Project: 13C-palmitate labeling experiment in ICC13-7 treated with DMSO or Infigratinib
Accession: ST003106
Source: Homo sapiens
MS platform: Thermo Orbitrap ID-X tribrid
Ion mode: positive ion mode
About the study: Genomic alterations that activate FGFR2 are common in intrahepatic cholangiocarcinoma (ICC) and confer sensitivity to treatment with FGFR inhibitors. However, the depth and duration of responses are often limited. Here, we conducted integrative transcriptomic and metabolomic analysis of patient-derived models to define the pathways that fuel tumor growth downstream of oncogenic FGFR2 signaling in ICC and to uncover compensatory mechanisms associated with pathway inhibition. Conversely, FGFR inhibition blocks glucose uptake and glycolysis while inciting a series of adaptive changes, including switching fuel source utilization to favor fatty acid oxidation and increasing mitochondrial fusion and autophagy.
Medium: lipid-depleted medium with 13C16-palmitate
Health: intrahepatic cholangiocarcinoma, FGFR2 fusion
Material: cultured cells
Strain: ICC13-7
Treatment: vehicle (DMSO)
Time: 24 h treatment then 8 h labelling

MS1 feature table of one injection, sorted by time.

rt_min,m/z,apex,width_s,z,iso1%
8.50,271.151,2.9e2,28,-,-
8.58,382.083,4.5e2,28,-,-
8.58,384.078,2.4e2,32,-,-
8.73,228.112,2.5e2,18,-,-
8.81,259.115,2.5e2,28,-,-
8.81,373.174,1.6e2,28,-,-
8.81,353.108,1.0e2,41,-,-
8.88,335.098,3.6e2,50,-,-
8.96,366.166,3.7e2,41,-,-
9.04,388.171,7.0e2,92,-,-
9.04,202.078,6.5e2,50,-,-
9.04,376.147,6.1e2,51,-,-
9.04,233.084,3.7e2,37,-,-
9.04,279.159,3.2e2,32,-,-
9.04,378.143,2.2e2,18,-,-
9.04,370.115,1.9e2,41,-,-
9.04,366.162,1.3e2,23,-,-
9.11,378.108,3.4e2,23,-,-
9.11,396.119,3.2e2,37,1,39
9.11,360.098,2.8e2,27,-,-
9.11,392.124,2.3e2,32,-,-
9.11,362.094,2.2e2,18,-,-
9.11,389.165,1.8e2,88,-,-
9.11,396.154,1.4e2,50,-,-
9.26,362.166,2.3e2,18,-,-
9.34,374.166,2.7e2,41,-,-
9.34,379.169,1.6e2,33,-,-
9.42,224.113,5.1e2,18,-,-
9.42,250.109,4.7e2,27,-,-
9.42,390.138,1.2e2,18,-,-
9.49,205.097,7.0e2,18,-,-
9.49,391.159,3.3e2,56,-,-
9.57,352.147,4.4e2,102,-,-
9.65,349.131,1.9e2,111,-,-
9.73,383.129,6.3e2,83,-,-
9.73,371.110,6.0e2,111,-,-
9.73,388.127,4.0e2,60,-,-
9.73,379.178,3.4e2,56,-,-
9.73,353.151,2.2e2,51,-,-
9.73,385.126,1.8e2,134,-,-
9.73,371.164,1.5e2,102,-,-
9.73,367.159,1.1e2,92,-,-
9.81,397.146,5.5e2,38,-,-
9.81,367.142,1.3e2,69,-,-
10.04,295.026,2.7e2,18,-,-
10.12,366.166,5.7e2,60,-,-
10.12,333.136,3.8e2,92,-,-
10.12,335.116,3.8e2,14,-,-
10.12,397.189,2.9e2,51,-,-
10.12,399.124,2.3e2,102,-,-
10.12,371.137,1.8e2,18,-,-
10.19,394.158,6.1e2,32,-,-
10.19,361.094,3.1e2,32,-,-
10.19,261.088,2.8e2,14,-,-
10.19,387.130,2.3e2,124,-,-
10.19,396.154,1.3e2,27,-,-
10.19,384.132,1.3e2,60,-,-
10.19,383.179,1.1e2,47,-,-
10.27,385.169,6.5e2,37,-,-
10.27,329.168,1.5e2,27,-,-
10.35,379.105,2.9e2,27,-,-
10.35,351.128,2.6e2,23,-,-
10.35,379.671,1.6e2,27,-,-
10.42,341.168,1.3e2,18,-,-
10.50,217.104,3.9e2,37,-,-
10.50,394.174,1.5e2,32,-,-
10.58,229.104,1.8e2,41,-,-
10.58,374.166,1.6e2,50,-,-
10.58,391.169,1.2e2,37,-,-
10.65,246.095,6.2e2,18,-,-
10.65,379.169,5.8e2,60,-,-
10.65,205.104,4.2e2,37,-,-
10.73,362.166,2.5e2,46,-,-
10.80,259.075,1.4e2,57,-,-
10.88,382.170,4.4e2,27,-,-
10.96,224.113,2.7e2,32,-,-
10.96,331.153,1.5e2,70,-,-
11.03,367.169,2.4e2,80,-,-
11.11,347.096,6.3e2,23,-,-
11.11,365.107,5.8e2,19,-,-
11.19,390.124,1.6e2,47,-,-
11.19,387.174,1.1e2,34,-,-
11.19,349.131,7.7e1,28,-,-
11.27,391.159,3.0e2,29,-,-
11.27,371.154,2.7e2,53,-,-
11.27,366.166,2.2e2,44,-,-
11.27,393.120,1.6e2,29,-,-
11.27,349.113,8.6e1,52,-,-
11.35,397.188,1.5e2,34,-,-
11.43,388.117,2.3e2,43,-,-
11.43,396.177,1.2e2,48,-,-
11.51,343.006,6.2e2,34,-,-
11.51,345.003,5.9e2,34,-,-
11.51,291.999,3.8e2,49,-,-
11.51,388.172,3.7e2,44,-,-
11.51,341.009,3.3e2,44,-,-
11.51,293.996,2.2e2,72,-,-
11.59,347.000,4.5e2,30,-,-
11.59,341.044,2.4e2,44,-,-
11.59,290.002,1.8e2,25,-,-
11.59,212.095,1.2e2,35,-,-
11.59,389.166,8.8e1,43,-,-
11.68,345.938,1.7e2,34,-,-
11.76,289.041,2.2e2,44,-,-
11.84,343.941,4.1e2,39,-,-
11.84,311.549,3.1e2,24,-,-
11.84,339.947,2.6e2,29,-,-
11.84,312.547,2.5e2,39,-,-
11.93,398.941,4.4e2,24,-,-
11.93,341.944,4.1e2,44,-,-
11.93,392.950,4.0e2,19,-,-
11.93,391.054,3.2e2,39,-,-
11.93,393.051,2.1e2,34,-,-
11.93,389.056,1.6e2,34,-,-
12.00,339.047,2.4e2,34,-,-
12.15,370.157,4.3e2,27,-,-
12.23,395.173,6.5e2,18,-,-
12.23,383.129,4.2e2,18,-,-
12.23,333.136,2.0e2,32,-,-
12.31,376.147,6.2e2,18,-,-
12.31,396.154,3.2e2,18,-,-
12.46,397.119,5.8e2,18,-,-
12.46,291.043,5.2e2,14,-,-
12.69,370.052,5.4e2,23,-,-
12.91,396.102,7.0e2,18,-,-
12.91,399.105,5.4e2,18,-,-
12.91,363.116,4.5e2,18,-,-
12.91,242.060,3.4e2,23,-,-
13.14,206.055,3.8e2,37,-,-
13.14,367.139,1.5e2,18,-,-
13.14,388.126,1.0e2,37,-,-
13.22,393.136,3.4e2,23,-,-
13.29,394.157,6.2e2,23,-,-
13.29,391.612,6.1e2,19,-,-
13.29,392.612,3.1e2,23,-,-
13.37,388.006,4.8e2,33,-,-
13.45,370.116,1.1e2,28,-,-
13.45,399.124,9.8e1,24,-,-
13.53,352.150,3.1e2,51,-,-
13.53,371.154,1.4e2,37,-,-
13.61,308.004,2.2e2,43,-,-
13.69,307.091,5.4e2,14,-,-
13.76,399.087,1.0e2,24,-,-
13.76,337.999,8.3e1,18,-,-
13.84,379.123,2.4e2,24,-,-
13.92,324.006,1.8e2,24,-,-
13.92,390.122,1.2e2,30,-,-
14.00,387.174,9.7e1,30,-,-
14.08,399.636,3.2e2,15,-,-
14.08,206.055,2.2e2,24,-,-
14.08,376.152,1.1e2,62,-,-
14.17,366.166,2.3e2,38,-,-
14.17,370.116,1.8e2,64,-,-
14.17,387.010,1.4e2,25,-,-
14.25,396.154,5.5e2,43,-,-
14.25,388.127,3.9e2,34,-,-
14.25,335.098,1.4e2,43,-,-
14.49,371.162,8.2e1,53,-,-
